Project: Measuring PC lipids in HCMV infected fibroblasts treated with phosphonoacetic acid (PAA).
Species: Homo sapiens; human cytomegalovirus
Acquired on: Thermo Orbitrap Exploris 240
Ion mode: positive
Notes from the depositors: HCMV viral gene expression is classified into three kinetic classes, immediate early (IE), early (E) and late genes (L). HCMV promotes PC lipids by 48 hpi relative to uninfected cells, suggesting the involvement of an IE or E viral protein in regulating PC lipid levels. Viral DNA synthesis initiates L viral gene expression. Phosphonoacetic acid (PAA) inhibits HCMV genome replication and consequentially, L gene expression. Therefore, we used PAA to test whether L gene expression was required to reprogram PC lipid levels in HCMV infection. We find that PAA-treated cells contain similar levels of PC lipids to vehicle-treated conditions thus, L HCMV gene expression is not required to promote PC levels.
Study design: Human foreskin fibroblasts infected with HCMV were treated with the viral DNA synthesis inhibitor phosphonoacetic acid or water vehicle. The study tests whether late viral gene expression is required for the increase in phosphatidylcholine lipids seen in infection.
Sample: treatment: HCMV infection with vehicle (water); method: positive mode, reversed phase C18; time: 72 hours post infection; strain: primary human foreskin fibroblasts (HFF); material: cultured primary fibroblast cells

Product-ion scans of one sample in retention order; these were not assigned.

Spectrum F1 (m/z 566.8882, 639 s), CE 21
Strong (25-60%): 93.1084	281.2944	309.3242	370.3869	376.4478	430.9127	514.4514
Very strong (>60%): 158.9641	282.2791	282.2978	283.2827	299.3050	300.3094	310.3098	310.3298	311.3127	327.3361	328.3410

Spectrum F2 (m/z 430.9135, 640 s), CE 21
Weak (<5%): 206.0317	220.2277	305.1724	320.9200
Medium (5-25%): 60.0809	64.9775	98.9844	430.9162
Very strong (>60%): 158.9640

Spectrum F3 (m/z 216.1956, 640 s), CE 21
Medium (5-25%): 91.8969	111.0440	112.0738	126.1278	133.1311	156.1399	176.1791
Very strong (>60%): 184.1698	198.1852	216.1957

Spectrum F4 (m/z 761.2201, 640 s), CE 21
Weak (<5%): 170.9913	176.2213	185.0768	200.8430	220.7489	300.0624	352.9008
Strong (25-60%): 761.2191
Very strong (>60%): 184.0733

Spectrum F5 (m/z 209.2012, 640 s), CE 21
Weak (<5%): 149.0233	167.0338
Very strong (>60%): 209.2011

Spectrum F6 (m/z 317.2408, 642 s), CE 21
Medium (5-25%): 52.0623	82.0447	167.0523
Very strong (>60%): 102.1277	203.0856

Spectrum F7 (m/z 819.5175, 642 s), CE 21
Very strong (>60%): 103.0812	184.0734	463.4568	591.1366	775.5113

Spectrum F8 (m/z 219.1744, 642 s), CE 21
Weak (<5%): 53.0322	81.0857	107.8849	158.8493	168.0667	177.0910
Very strong (>60%): 219.1743

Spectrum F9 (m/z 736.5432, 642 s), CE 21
Weak (<5%): 202.0662	218.8885	292.9085	459.6714	495.2658	558.9952	676.0431	677.2857
Medium (5-25%): 551.3285	607.3914	663.4547
Very strong (>60%): 736.5432

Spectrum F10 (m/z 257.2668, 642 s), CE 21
Weak (<5%): 58.9777	67.0084	73.0827	73.0930	78.0600	79.9546	94.0895	116.8720	195.0126	196.0047	196.2114	214.1974	218.1290
Very strong (>60%): 257.2669

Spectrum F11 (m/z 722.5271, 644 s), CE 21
Weak (<5%): 108.0890	113.9542	206.2407	366.2008	377.2321	531.0894	537.2206	664.4559
Medium (5-25%): 495.2657	551.3277
Strong (25-60%): 607.3904	663.4546
Very strong (>60%): 722.5269

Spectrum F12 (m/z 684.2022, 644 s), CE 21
Weak (<5%): 83.0122	149.0452	225.0425	254.8181	281.0505	299.0612	556.6365
Medium (5-25%): 73.0468	221.0841	239.0952	341.0181	355.0698
Strong (25-60%): 359.0287	429.0886
Very strong (>60%): 684.2023

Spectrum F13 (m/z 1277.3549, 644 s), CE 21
Medium (5-25%): 285.0109	295.1029	341.0183	430.0887	431.0851	1261.3295
Strong (25-60%): 149.0455	221.0840	225.0426	239.0952	281.0522	299.0618	300.0623	356.0714	357.0675	359.0279	429.0891
Very strong (>60%): 355.0706

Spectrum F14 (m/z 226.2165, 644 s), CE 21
Weak (<5%): 63.8900	90.9765	100.1119	184.1699	202.0898
Medium (5-25%): 86.0965	126.1276	154.1590
Very strong (>60%): 226.2165

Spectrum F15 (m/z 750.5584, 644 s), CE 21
Weak (<5%): 663.4540
Strong (25-60%): 750.5582
Very strong (>60%): 88.1120

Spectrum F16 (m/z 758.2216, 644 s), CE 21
Weak (<5%): 225.0429	285.0099	398.1288	535.1417
Medium (5-25%): 149.0449	167.0554	184.0732	221.0848	239.0951	281.0512	341.0175	355.0692	359.0287	415.0358	429.0890	503.1073
Strong (25-60%): 299.0618
Very strong (>60%): 758.2214

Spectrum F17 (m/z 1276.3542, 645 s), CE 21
Weak (<5%): 167.0547	285.0097	628.7203	1259.3132
Medium (5-25%): 149.0448	221.0846	225.0429	239.0949	281.0512	295.1024	299.0617	341.0177	359.0280	415.0365	429.0887	503.1064
Strong (25-60%): 355.0700
Very strong (>60%): 1276.3516

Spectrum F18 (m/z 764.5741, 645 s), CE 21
Strong (25-60%): 764.5742
Very strong (>60%): 102.1277

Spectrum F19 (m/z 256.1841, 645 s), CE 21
Weak (<5%): 125.1073
Medium (5-25%): 194.0092
Very strong (>60%): 256.1841

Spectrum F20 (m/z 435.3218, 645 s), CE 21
Medium (5-25%): 54.8999	69.0408	103.9972	310.9434
Very strong (>60%): 435.3241

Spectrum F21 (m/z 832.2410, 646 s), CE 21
Medium (5-25%): 137.1541	158.9644	170.1904	184.0737	221.0847	239.0957	281.0520	299.0619	359.0282	404.2008	415.0358
Very strong (>60%): 355.0699	832.2386

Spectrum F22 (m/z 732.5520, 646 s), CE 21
Medium (5-25%): 162.0361	638.0070	720.2117
Very strong (>60%): 184.0734	732.5533

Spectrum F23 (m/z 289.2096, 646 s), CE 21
Medium (5-25%): 185.1552	219.8283	219.8410	258.2842
Very strong (>60%): 88.1121

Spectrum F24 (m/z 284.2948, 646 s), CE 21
Weak (<5%): 284.0560
Very strong (>60%): 284.2946

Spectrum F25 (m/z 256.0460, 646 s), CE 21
Medium (5-25%): 88.0756	125.1073
Strong (25-60%): 194.0093
Very strong (>60%): 256.0461

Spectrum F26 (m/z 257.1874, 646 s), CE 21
Weak (<5%): 65.9315	103.1154	110.9793	195.0131
Very strong (>60%): 257.1875

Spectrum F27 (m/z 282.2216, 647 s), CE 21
Weak (<5%): 50.9477	50.9841	120.0695	141.8845	146.1400	150.0498	159.8155	174.0848	241.9190	277.2795
Very strong (>60%): 282.2216

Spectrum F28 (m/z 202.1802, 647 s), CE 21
Medium (5-25%): 90.9357	140.0015	141.1460	200.0619
Strong (25-60%): 112.1120
Very strong (>60%): 170.1541	184.1699	202.1802

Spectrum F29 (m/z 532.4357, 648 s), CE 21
Strong (25-60%): 81.8936	104.0917	123.9406	189.9234	421.0157
Very strong (>60%): 142.1226

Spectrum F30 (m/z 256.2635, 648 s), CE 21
Weak (<5%): 194.0093
Very strong (>60%): 256.2633

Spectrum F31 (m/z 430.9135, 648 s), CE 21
Weak (<5%): 57.9375	83.8718	98.9842	164.9530	336.4121
Medium (5-25%): 60.0809	64.9775	203.0861	208.9537
Strong (25-60%): 430.9152
Very strong (>60%): 158.9640

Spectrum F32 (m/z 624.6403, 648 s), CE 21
Medium (5-25%): 158.9642	221.0839	253.9793	295.1040	307.7998	359.2387	370.3665	423.8691	513.2535	537.5333	595.6025
Strong (25-60%): 565.5648
Very strong (>60%): 88.1121	624.6354

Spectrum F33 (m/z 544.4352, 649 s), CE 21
Strong (25-60%): 61.9211	70.0713	154.0581	173.8781	209.1737
Very strong (>60%): 157.1358	158.9642

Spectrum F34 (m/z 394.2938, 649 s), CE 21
Strong (25-60%): 214.1901	309.6868	338.2660
Very strong (>60%): 150.0267	151.0294	209.1172	394.2986

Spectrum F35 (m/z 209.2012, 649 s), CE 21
Weak (<5%): 149.0233	167.0337
Very strong (>60%): 209.2010

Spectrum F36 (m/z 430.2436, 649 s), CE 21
Weak (<5%): 182.1299	274.1303
Medium (5-25%): 60.0791	60.0809	64.9775	98.9842	296.7657	298.7037	311.2935
Very strong (>60%): 158.9640	430.2433

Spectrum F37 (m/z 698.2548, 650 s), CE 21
Medium (5-25%): 222.9759	281.0508	291.9729	406.9360	440.8287	518.4280
Strong (25-60%): 221.0835	295.1034	369.1238
Very strong (>60%): 239.0950	698.2516

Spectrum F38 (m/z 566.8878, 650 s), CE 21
Strong (25-60%): 94.9307	144.8765	190.8751	200.0641	281.2956	328.8486	430.9134	452.0089
Very strong (>60%): 158.9639	282.2790	283.2830	299.3064	300.3087	310.3105	311.3137	327.3374	328.3402

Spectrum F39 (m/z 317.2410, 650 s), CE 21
Medium (5-25%): 134.0209	161.1865	192.0895	209.9301
Very strong (>60%): 102.1277

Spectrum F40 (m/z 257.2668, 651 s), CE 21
Weak (<5%): 91.0805	186.9093	195.0127	196.0049	204.7570
Very strong (>60%): 257.2668

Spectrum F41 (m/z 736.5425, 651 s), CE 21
Weak (<5%): 85.0254	495.2681
Medium (5-25%): 551.3281	607.3890	663.4525
Very strong (>60%): 736.5416

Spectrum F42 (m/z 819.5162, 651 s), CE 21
Very strong (>60%): 89.2757	90.1512	138.2612	153.5519	155.7714	159.9759	264.5117	721.8865

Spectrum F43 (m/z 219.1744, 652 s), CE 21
Weak (<5%): 67.0321	122.1281	177.0912	213.1640
Very strong (>60%): 219.1742

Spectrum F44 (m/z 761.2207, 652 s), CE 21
Weak (<5%): 143.8934	312.1660	352.8974	355.0721	358.8225
Strong (25-60%): 761.2205
Very strong (>60%): 184.0733

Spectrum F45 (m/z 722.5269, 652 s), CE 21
Weak (<5%): 103.0617	319.7250	323.2649	379.0317	420.4319	523.5073	625.0438
Medium (5-25%): 495.2655	551.3289
Strong (25-60%): 607.3914	663.4526
Very strong (>60%): 722.5272

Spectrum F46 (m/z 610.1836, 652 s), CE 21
Medium (5-25%): 74.0963	148.9166	239.0959	281.0512	299.0620	364.2178	373.0809	421.0486	472.0253	561.9412
Very strong (>60%): 355.0705	610.1863

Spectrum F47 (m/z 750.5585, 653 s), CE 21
Weak (<5%): 203.0851
Strong (25-60%): 750.5582
Very strong (>60%): 88.1120

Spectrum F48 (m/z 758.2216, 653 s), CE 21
Weak (<5%): 102.1276	199.8574	225.0428	239.0947	326.9661	373.3919
Medium (5-25%): 149.0450	184.0734	221.0844	281.0505	341.0185	355.0706	359.0285	415.0365	429.0877	503.1067
Strong (25-60%): 299.0616
Very strong (>60%): 758.2206

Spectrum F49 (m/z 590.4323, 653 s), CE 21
Medium (5-25%): 186.1145	429.7587	566.6959
Strong (25-60%): 590.4302
Very strong (>60%): 102.1277

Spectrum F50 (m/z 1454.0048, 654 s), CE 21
Weak (<5%): 414.8858	731.0190
Medium (5-25%): 187.7863	334.6726	577.5184	603.5342	604.5374	843.4838	851.4811	877.4950	1058.1945	1255.7635
Strong (25-60%): 274.9690
Very strong (>60%): 1454.0020

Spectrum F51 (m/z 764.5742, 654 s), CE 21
Strong (25-60%): 764.5739
Very strong (>60%): 102.1276

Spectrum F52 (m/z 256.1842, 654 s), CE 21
Weak (<5%): 88.0757
Medium (5-25%): 194.0092
Very strong (>60%): 256.1841

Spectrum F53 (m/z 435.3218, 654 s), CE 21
Strong (25-60%): 55.9265	74.0400	163.1340	320.7963	392.1245
Very strong (>60%): 435.3265

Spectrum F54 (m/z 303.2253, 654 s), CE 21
Medium (5-25%): 223.0547
Very strong (>60%): 102.1276

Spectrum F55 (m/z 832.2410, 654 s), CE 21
Weak (<5%): 87.9802	638.4891
Medium (5-25%): 149.0449	158.9637	170.1902	184.0732	221.0840	225.0421	239.0949	281.0525	299.0615	359.0286	415.0373	429.0909	503.1114	562.4791
Strong (25-60%): 355.0703
Very strong (>60%): 832.2386

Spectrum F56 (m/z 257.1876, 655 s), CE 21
Weak (<5%): 76.0744	82.9081	195.0124	196.0046	223.8447	239.0384
Very strong (>60%): 257.1876

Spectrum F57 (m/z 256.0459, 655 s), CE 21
Medium (5-25%): 88.0757	125.1074
Very strong (>60%): 194.0092	256.0462

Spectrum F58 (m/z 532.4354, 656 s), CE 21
Strong (25-60%): 57.0072	86.8920	333.1024	352.1545	499.6707
Very strong (>60%): 142.1227

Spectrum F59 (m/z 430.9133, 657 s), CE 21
Weak (<5%): 98.9840	110.1161	122.0032	210.9503	320.9196
Medium (5-25%): 60.0808	64.9774	202.0898	430.9156
Very strong (>60%): 158.9639

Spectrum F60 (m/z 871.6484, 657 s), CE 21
Medium (5-25%): 166.1777	184.0739	210.2683	278.1711
Very strong (>60%): 209.2009

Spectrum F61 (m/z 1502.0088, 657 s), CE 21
Weak (<5%): 169.4658	187.2768	340.0906	604.5342	679.9653	833.2791	845.3861	882.4667	1014.0811	1406.7322
Medium (5-25%): 278.9405	296.9512	603.5339	881.4667	899.4794
Very strong (>60%): 1502.0037

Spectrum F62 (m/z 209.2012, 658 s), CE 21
Weak (<5%): 127.1226	149.0233	167.0339
Very strong (>60%): 209.2010

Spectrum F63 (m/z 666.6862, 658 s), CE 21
Weak (<5%): 208.0448	451.9929	471.9329
Medium (5-25%): 248.1501	432.8402	484.7002	553.3345	565.5667	610.3996	666.6877
Very strong (>60%): 102.1277

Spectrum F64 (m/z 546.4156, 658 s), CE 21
Strong (25-60%): 152.0018	189.0240	348.2518	398.4809
Very strong (>60%): 156.1386

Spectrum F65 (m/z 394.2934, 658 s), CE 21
Strong (25-60%): 77.0819	81.0228	100.0359	143.8606	148.1128	150.0270	151.0279	167.1479	173.1057	209.1165	258.9681
Very strong (>60%): 394.2986

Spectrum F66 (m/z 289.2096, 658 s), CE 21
Medium (5-25%): 90.9767	119.8902
Very strong (>60%): 88.1121

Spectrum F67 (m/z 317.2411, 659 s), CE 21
Very strong (>60%): 102.1276

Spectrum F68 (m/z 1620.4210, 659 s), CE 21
Very strong (>60%): 173.8163	175.9743	334.8217	476.7527	542.3457	717.9305	733.7582	750.8854	1411.0043	1493.4209	1563.8123

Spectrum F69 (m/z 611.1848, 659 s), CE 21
Medium (5-25%): 74.0964	299.3065	355.0689	413.2651	471.4827	537.5352	556.8564
Strong (25-60%): 356.0707
Very strong (>60%): 611.1829

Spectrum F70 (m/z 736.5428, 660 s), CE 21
Weak (<5%): 129.0878	202.0898	207.0508	222.0859	269.8512	300.8033	304.0364	370.7185	406.2268	599.7734
Medium (5-25%): 551.3268	607.3909	663.4525
Very strong (>60%): 736.5417

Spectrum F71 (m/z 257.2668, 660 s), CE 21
Weak (<5%): 81.9413	116.9197	195.0126	196.0055
Very strong (>60%): 257.2668

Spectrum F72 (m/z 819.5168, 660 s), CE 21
Strong (25-60%): 227.8275	333.8526	696.5814
Very strong (>60%): 156.1747	309.0670

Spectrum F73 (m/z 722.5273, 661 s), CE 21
Weak (<5%): 131.1036	193.2163	267.9713	281.1156	308.1129	400.8649	576.8507	664.4600
Medium (5-25%): 203.0855	495.2666	551.3300
Strong (25-60%): 607.3900	663.4526
Very strong (>60%): 722.5267

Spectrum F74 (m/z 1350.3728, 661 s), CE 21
Medium (5-25%): 295.1035	300.0606	360.0300	415.0363	416.0390	430.0888	1334.3486
Strong (25-60%): 149.0450	225.0432	239.0949	281.0508	299.0612	341.0183	356.0698	359.0283	429.0888
Very strong (>60%): 221.0844	355.0697
